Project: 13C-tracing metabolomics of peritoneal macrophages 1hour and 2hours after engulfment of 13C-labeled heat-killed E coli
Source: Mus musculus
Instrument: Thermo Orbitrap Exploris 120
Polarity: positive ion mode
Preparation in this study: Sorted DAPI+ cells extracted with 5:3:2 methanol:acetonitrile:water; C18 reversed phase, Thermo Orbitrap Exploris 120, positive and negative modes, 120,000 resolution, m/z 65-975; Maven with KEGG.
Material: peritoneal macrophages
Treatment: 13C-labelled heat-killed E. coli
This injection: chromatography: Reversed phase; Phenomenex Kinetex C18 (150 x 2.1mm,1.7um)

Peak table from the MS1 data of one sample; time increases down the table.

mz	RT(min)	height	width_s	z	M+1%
139.018	0.55	7.9e4	2	-	-
155.003	0.55	7.5e4	24	-	-
222.152	0.55	7.2e4	2	-	-
97.534	0.55	6.4e4	1	-	-
309.987	0.55	6.3e4	1	-	-
184.028	0.55	5.5e4	1	-	-
119.547	0.55	5.5e4	2	-	-
204.134	0.56	1.1e6	1	1	12
234.145	0.56	1.1e6	1	1	8
117.576	0.56	9.7e5	2	-	-
258.145	0.56	5.6e5	1	-	-
115.579	0.56	4.2e5	1	-	-
275.171	0.56	3.7e5	2	-	-
138.089	0.56	3.6e5	1	-	-
146.165	0.56	3.1e5	4	-	-
108.571	0.56	2.5e5	2	-	-
244.129	0.56	1.9e5	1	-	-
166.114	0.56	1.8e5	2	-	-
92.541	0.56	1.8e5	2	-	-
89.108	0.56	1.6e5	2	-	-
131.082	0.56	1.4e5	1	-	-
127.003	0.56	1.2e5	1	-	-
104.560	0.56	1.1e5	2	-	-
255.944	0.56	1.0e5	2	-	-
170.092	0.56	1.0e5	2	-	-
129.594	0.56	9.9e4	3	-	-
118.078	0.56	9.8e4	1	-	-
114.061	0.56	9.6e4	1	-	-
113.053	0.56	8.7e4	1	-	-
262.151	0.56	8.9e5	1	1	8
102.571	0.56	7.3e5	1	-	-
124.584	0.56	6.9e5	1	-	-
129.576	0.56	6.7e5	1	-	-
248.160	0.56	5.4e5	2	-	-
232.140	0.56	5.4e5	1	-	-
131.579	0.56	4.9e5	1	-	-
243.109	0.56	4.5e5	1	-	-
123.582	0.56	3.5e5	2	-	-
213.098	0.56	3.5e5	1	-	-
163.084	0.56	3.2e5	1	-	-
261.156	0.56	2.8e5	1	-	-
325.161	0.56	2.6e5	1	-	-
143.579	0.56	2.5e5	1	-	-
163.108	0.56	2.4e5	1	-	-
289.162	0.56	2.4e5	1	-	-
276.155	0.56	2.3e5	2	-	-
284.135	0.56	1.8e5	1	-	-
87.081	0.56	1.7e5	2	-	-
138.587	0.56	1.7e5	1	-	-
270.120	0.56	1.7e5	1	-	-
122.058	0.56	1.6e5	2	-	-
122.574	0.56	1.5e5	1	-	-
286.151	0.56	1.4e5	1	-	-
129.582	0.56	1.3e5	1	-	-
262.140	0.56	1.3e5	1	-	-
135.143	0.56	1.1e5	3	-	-
116.574	0.56	1.1e5	1	-	-
272.135	0.56	1.1e5	1	-	-
138.581	0.56	1.1e5	1	-	-
68.576	0.56	1.0e5	2	-	-
149.953	0.56	8.7e4	2	-	-
149.597	0.56	6.0e4	2	-	-
173.092	0.56	6.0e4	1	-	-
116.071	0.57	6.2e5	1	-	-
136.146	0.57	6.0e5	3	-	-
246.156	0.57	5.3e5	4	-	-
131.129	0.57	4.5e5	2	-	-
153.133	0.57	3.8e5	1	-	-
115.087	0.57	2.6e5	1	-	-
276.167	0.57	2.4e5	3	-	-
257.124	0.57	2.4e5	2	-	-
244.166	0.57	1.8e5	3	-	-
129.102	0.57	1.5e5	2	-	-
304.162	0.57	8.4e4	2	-	-
134.139	0.57	8.3e4	2	-	-
204.957	0.57	9.4e5	1	-	-
288.922	0.57	8.9e5	2	-	-
169.095	0.57	7.6e5	2	-	-
220.935	0.57	7.1e5	1	-	-
155.079	0.57	3.1e5	2	-	-
152.947	0.57	2.3e5	1	-	-
240.132	0.57	1.5e5	2	-	-
206.954	0.57	1.4e5	1	-	-
226.116	0.57	1.3e5	1	-	-
340.932	0.57	8.7e5	1	-	-
408.919	0.57	8.1e5	1	1	15
177.061	0.57	8.0e5	1	-	-
327.052	0.57	7.2e5	2	-	-
476.907	0.57	6.3e5	1	1	19
544.894	0.57	5.5e5	1	-	-
531.014	0.57	4.6e5	1	-	-
612.882	0.57	4.4e5	1	-	-
356.910	0.57	4.1e5	1	-	-
313.036	0.57	3.9e5	2	-	-
463.026	0.57	3.9e5	1	-	-
259.064	0.57	3.8e5	1	-	-
395.039	0.57	3.6e5	2	-	-
424.897	0.57	3.6e5	1	-	-
492.884	0.57	3.2e5	1	-	-
680.869	0.57	3.0e5	1	-	-
560.871	0.57	2.7e5	1	-	-
748.857	0.57	2.5e5	1	-	-
245.048	0.57	2.5e5	1	-	-
449.011	0.57	2.3e5	2	-	-
628.859	0.57	2.2e5	1	-	-
691.867	0.57	2.0e5	1	-	-
816.844	0.57	1.9e5	1	-	-
696.846	0.57	1.9e5	1	-	-
161.128	0.57	1.7e5	3	-	-
764.834	0.57	1.6e5	2	-	-
802.964	0.57	1.6e5	1	-	-
725.861	0.57	1.6e5	1	-	-
820.901	0.57	1.4e5	1	-	-
827.841	0.57	1.3e5	1	-	-
835.829	0.57	1.3e5	1	-	-
869.823	0.57	1.3e5	1	-	-
253.910	0.57	1.1e5	1	-	-
657.873	0.57	1.0e5	1	-	-
342.929	0.57	9.7e4	1	-	-
471.990	0.57	8.2e4	1	-	-
268.138	0.57	7.6e4	2	-	-
425.215	0.58	3.2e5	2	-	-
599.002	0.58	2.8e5	1	-	-
666.989	0.58	2.8e5	1	-	-
178.059	0.58	2.5e5	2	-	-
516.998	0.58	2.3e5	1	-	-
767.841	0.58	2.3e5	1	-	-
584.986	0.58	2.2e5	1	-	-
699.855	0.58	2.0e5	1	-	-
684.926	0.58	2.0e5	1	-	-
665.861	0.58	1.8e5	1	-	-
734.977	0.58	1.8e5	1	-	-
733.848	0.58	1.7e5	1	-	-
801.836	0.58	1.7e5	1	-	-
652.973	0.58	1.6e5	1	-	-
616.939	0.58	1.6e5	1	-	-
759.854	0.58	1.5e5	1	-	-
365.193	0.58	1.4e5	2	-	-
809.822	0.58	1.3e5	1	-	-
140.068	0.58	1.3e5	2	-	-
793.848	0.58	1.2e5	1	-	-
631.867	0.58	1.2e5	1	-	-
658.920	0.58	1.1e5	1	-	-
843.816	0.58	1.1e5	1	-	-
870.951	0.58	8.8e4	1	-	-
298.187	0.58	8.5e4	3	-	-
268.028	0.58	8.2e4	1	-	-
914.813	0.58	1.0e6	1	1	26
820.819	0.58	1.0e6	1	-	-
188.176	0.58	9.6e5	3	-	-
974.814	0.58	9.3e5	1	-	-
948.807	0.58	8.4e5	1	-	-
608.869	0.58	8.4e5	1	-	-
940.820	0.58	7.9e5	1	-	-
737.359	0.58	6.8e5	1	-	-
771.353	0.58	6.6e5	1	2	137
70.542	0.58	6.4e5	1	-	-
745.346	0.58	5.9e5	1	2	59
703.366	0.58	5.8e5	1	-	-
711.353	0.58	5.7e5	1	2	86
78.096	0.58	5.6e5	1	-	-
669.372	0.58	5.6e5	1	2	57
805.347	0.58	5.5e5	1	2	52
779.340	0.58	5.5e5	1	2	79
677.359	0.58	5.4e5	1	2	94
813.334	0.58	4.7e5	1	2	106
635.378	0.58	4.5e5	1	-	-
847.327	0.58	4.4e5	1	-	-
873.334	0.58	4.1e5	1	-	-
85.651	0.58	4.0e5	1	-	-
839.340	0.58	3.9e5	1	-	-
643.365	0.58	3.3e5	1	-	-
821.320	0.58	3.1e5	1	-	-
93.205	0.58	2.8e5	1	-	-
200.041	0.58	2.7e5	2	-	-
574.876	0.58	2.6e5	1	-	-
941.321	0.58	2.6e5	1	-	-
643.925	0.58	1.6e5	1	-	-
176.122	0.58	1.5e5	3	-	-
336.016	0.58	1.5e5	1	-	-
788.949	0.58	1.3e5	1	-	-
539.978	0.58	1.1e5	1	-	-
952.820	0.58	8.2e4	1	-	-
298.149	0.58	6.7e4	2	-	-
258.899	0.59	1.1e6	1	-	-
888.806	0.59	7.6e5	1	-	-
394.874	0.59	7.3e5	1	-	-
462.862	0.59	7.1e5	1	-	-
122.925	0.59	6.4e5	1	-	-
530.849	0.59	5.8e5	1	-	-
734.812	0.59	5.4e5	1	-	-
896.795	0.59	5.0e5	1	-	-
726.825	0.59	4.9e5	1	-	-
598.837	0.59	4.9e5	1	-	-
794.812	0.59	4.6e5	1	-	-
956.794	0.59	4.4e5	1	-	-
616.857	0.59	4.0e5	1	-	-
326.887	0.59	3.8e5	1	-	-
862.800	0.59	3.2e5	1	-	-
787.327	0.59	3.1e5	1	-	-
719.339	0.59	3.0e5	1	-	-
685.346	0.59	3.0e5	1	-	-
197.101	0.59	2.4e5	1	-	-
190.912	0.59	2.2e5	1	-	-
889.308	0.59	2.1e5	1	-	-
185.115	0.59	1.1e5	2	-	-
692.834	0.59	1.1e6	1	-	-
760.821	0.59	1.1e6	1	-	-
828.808	0.59	7.8e5	1	-	-
189.135	0.59	3.7e5	2	-	-
265.112	0.59	1.7e5	1	-	-
431.236	0.59	1.6e5	2	-	-
301.075	0.59	1.1e5	2	-	-
206.055	0.60	1.1e6	1	-	-
261.088	0.60	8.5e5	1	-	-
280.092	0.60	6.6e5	1	-	-
164.008	0.60	6.2e5	1	-	-
185.990	0.60	5.9e5	1	-	-
123.594	0.60	5.5e5	1	-	-
150.014	0.60	5.5e5	1	-	-
207.972	0.60	5.0e5	2	-	-
283.070	0.60	5.0e5	1	-	-
246.181	0.60	4.0e5	1	-	-
148.935	0.60	2.1e5	1	-	-
268.163	0.60	1.8e5	1	-	-
303.178	0.60	1.5e5	3	-	-
239.106	0.60	1.0e6	1	-	-
338.806	0.60	9.1e5	2	-	-
90.055	0.60	8.5e5	2	-	-
106.050	0.60	7.5e5	1	-	-
238.863	0.60	7.5e5	2	-	-
191.040	0.60	5.4e5	1	-	-
133.061	0.60	5.1e5	1	-	-
169.058	0.60	5.0e5	1	-	-
177.025	0.60	4.7e5	1	-	-
257.949	0.60	3.8e5	1	-	-
155.043	0.60	3.8e5	1	-	-
199.991	0.60	3.0e5	2	-	-
234.108	0.60	2.8e5	1	-	-
112.896	0.60	2.7e5	2	-	-
240.860	0.60	2.6e5	2	-	-
137.597	0.60	2.6e5	1	-	-
305.001	0.60	2.5e5	2	-	-
302.829	0.60	2.4e5	2	-	-
204.098	0.60	2.4e5	1	-	-
193.082	0.60	2.1e5	2	-	-
305.949	0.60	1.9e5	1	-	-
76.039	0.60	1.8e5	1	-	-
274.990	0.60	1.7e5	2	-	-
256.090	0.60	1.5e5	1	-	-
215.064	0.60	1.4e5	1	-	-
124.938	0.60	1.3e5	3	-	-
182.902	0.60	1.2e5	2	-	-
214.969	0.60	1.2e5	2	-	-
226.080	0.60	1.2e5	3	-	-
364.829	0.60	9.3e4	2	-	-
282.844	0.61	1.1e6	2	-	-
289.945	0.61	9.2e5	2	-	-
340.803	0.61	8.8e5	2	-	-
138.907	0.61	7.8e5	2	-	-
224.886	0.61	7.7e5	2	-	-
274.187	0.61	7.6e5	1	-	-
227.944	0.61	6.8e5	2	-	-
342.847	0.61	6.7e5	2	-	-
198.862	0.61	6.4e5	2	-	-
185.960	0.61	5.8e5	1	-	-
296.821	0.61	5.8e5	2	-	-
260.172	0.61	5.7e5	1	-	-
140.904	0.61	5.2e5	2	-	-
142.026	0.61	3.7e5	3	-	-
347.903	0.61	3.3e5	1	-	-
319.949	0.61	2.5e5	2	-	-
110.027	0.61	2.1e5	1	-	-
207.097	0.61	2.1e5	3	-	-
358.821	0.61	2.0e5	2	-	-
171.982	0.61	1.9e5	2	-	-
316.982	0.61	1.9e5	1	-	-
290.182	0.61	1.5e5	1	-	-
119.086	0.61	1.4e5	1	-	-
349.900	0.61	1.4e5	1	-	-
275.135	0.61	1.1e5	1	-	-
431.885	0.61	1.1e5	1	-	-
363.877	0.61	1.1e5	1	-	-
88.039	0.61	9.2e4	1	-	-
438.780	0.61	8.3e4	2	-	-
439.908	0.61	7.3e4	2	-	-
136.052	0.61	6.9e4	2	-	-
385.859	0.61	6.4e4	1	-	-
108.084	0.61	9.5e5	1	-	-
120.066	0.61	5.6e5	2	-	-
130.050	0.61	4.8e5	3	-	-
409.904	0.61	2.9e5	1	-	-
305.919	0.61	2.2e5	2	-	-
164.029	0.61	1.8e5	2	-	-
253.008	0.61	1.6e5	3	-	-
87.044	0.61	1.5e5	2	-	-
86.060	0.61	1.4e5	1	-	-
322.863	0.61	1.3e5	2	-	-
249.983	0.61	1.3e5	1	-	-
431.942	0.61	9.7e4	2	-	-
327.957	0.61	9.3e4	1	-	-
283.988	0.61	7.0e4	2	-	-
153.077	0.61	6.4e4	2	-	-
192.024	0.62	1.1e6	2	1	11
214.006	0.62	5.2e5	2	-	-
284.889	0.62	5.1e5	3	-	-
311.983	0.62	3.7e5	2	-	-
382.866	0.62	3.3e5	2	-	-
278.881	0.62	3.2e5	3	-	-
271.965	0.62	3.2e5	2	-	-
333.965	0.62	2.9e5	2	-	-
248.197	0.62	2.7e5	2	-	-
404.848	0.62	2.2e5	2	-	-
163.110	0.62	1.7e5	1	-	-
300.863	0.62	1.7e5	2	-	-
290.001	0.62	1.6e5	2	-	-
207.998	0.62	1.5e5	1	-	-
391.924	0.62	1.5e5	1	-	-
240.925	0.62	1.4e5	5	-	-
248.124	0.62	1.4e5	4	-	-
151.070	0.62	1.3e5	2	-	-
229.980	0.62	1.1e5	1	-	-
229.079	0.62	1.1e5	2	-	-
287.939	0.62	1.0e5	1	-	-
329.923	0.62	9.7e4	1	-	-
114.066	0.62	9.7e4	2	-	-
273.962	0.62	9.5e4	1	-	-
349.939	0.62	8.6e4	2	-	-
502.825	0.62	6.8e4	2	-	-
453.924	0.62	6.7e4	1	-	-
192.987	0.62	5.9e4	3	-	-
348.090	0.62	5.2e5	2	1	14
177.087	0.62	4.2e5	1	-	-
212.043	0.62	3.6e5	6	-	-
370.072	0.62	2.4e5	2	-	-
199.069	0.62	2.2e5	1	-	-
326.108	0.62	1.8e5	2	-	-
102.055	0.62	1.6e5	5	-	-
221.051	0.62	1.3e5	2	-	-
156.042	0.62	1.3e5	1	-	-
336.839	0.62	1.3e5	2	-	-
140.068	0.62	1.0e5	2	-	-
244.896	0.62	9.5e4	2	-	-
237.996	0.62	8.6e4	2	-	-
462.806	0.62	8.3e4	3	-	-
279.056	0.62	8.3e4	2	-	-
420.822	0.62	7.6e4	1	-	-
234.025	0.62	7.0e4	2	-	-
214.051	0.62	7.0e4	2	-	-
102.092	0.62	6.6e4	2	-	-
520.765	0.62	6.6e4	2	-	-
428.031	0.62	6.5e4	1	-	-
331.921	0.62	6.2e4	1	-	-
122.027	0.62	1.0e6	2	-	-
74.060	0.62	3.3e5	1	-	-
218.113	0.62	2.6e5	4	-	-
154.059	0.62	2.0e5	1	-	-
216.015	0.62	1.5e5	2	-	-
240.096	0.62	1.3e5	5	-	-
221.113	0.62	1.3e5	1	-	-
335.064	0.62	8.7e4	2	-	-
161.092	0.63	5.8e5	1	-	-
219.098	0.63	3.0e5	1	-	-
332.095	0.63	2.2e5	1	-	-
263.146	0.63	2.0e5	1	-	-
133.074	0.63	1.4e5	2	-	-
183.074	0.63	1.3e5	1	-	-
277.176	0.63	1.1e5	1	-	-
310.113	0.63	1.1e5	1	-	-
315.066	0.63	9.6e4	1	-	-
354.077	0.63	9.6e4	1	-	-
365.105	0.63	8.2e4	2	-	-
454.958	0.63	7.7e4	1	-	-
405.947	0.63	7.3e4	2	-	-
347.025	0.63	8.3e5	1	-	-
479.003	0.63	6.8e5	2	1	10
117.074	0.63	5.7e5	1	-	-
121.088	0.63	5.4e5	1	-	-
417.002	0.63	5.2e5	2	-	-
255.145	0.63	4.5e5	1	-	-
191.103	0.63	3.3e5	2	-	-
438.984	0.63	2.5e5	2	-	-
500.985	0.63	2.4e5	2	-	-
283.019	0.63	2.3e5	6	-	-
472.995	0.63	2.1e5	3	-	-
598.962	0.63	1.9e5	2	-	-
419.000	0.63	1.9e5	2	-	-
332.562	0.63	1.7e5	1	-	-
381.026	0.63	1.7e5	2	-	-
432.976	0.63	1.7e5	1	-	-
494.977	0.63	1.6e5	1	-	-
536.961	0.63	1.6e5	1	-	-
406.132	0.63	1.6e5	1	-	-
462.077	0.63	1.5e5	2	-	-
230.964	0.63	1.5e5	5	-	-
213.084	0.63	1.2e5	2	-	-
558.943	0.63	1.2e5	1	-	-
664.117	0.63	1.1e5	1	-	-
241.079	0.63	1.1e5	1	-	-
582.061	0.63	1.0e5	5	-	-
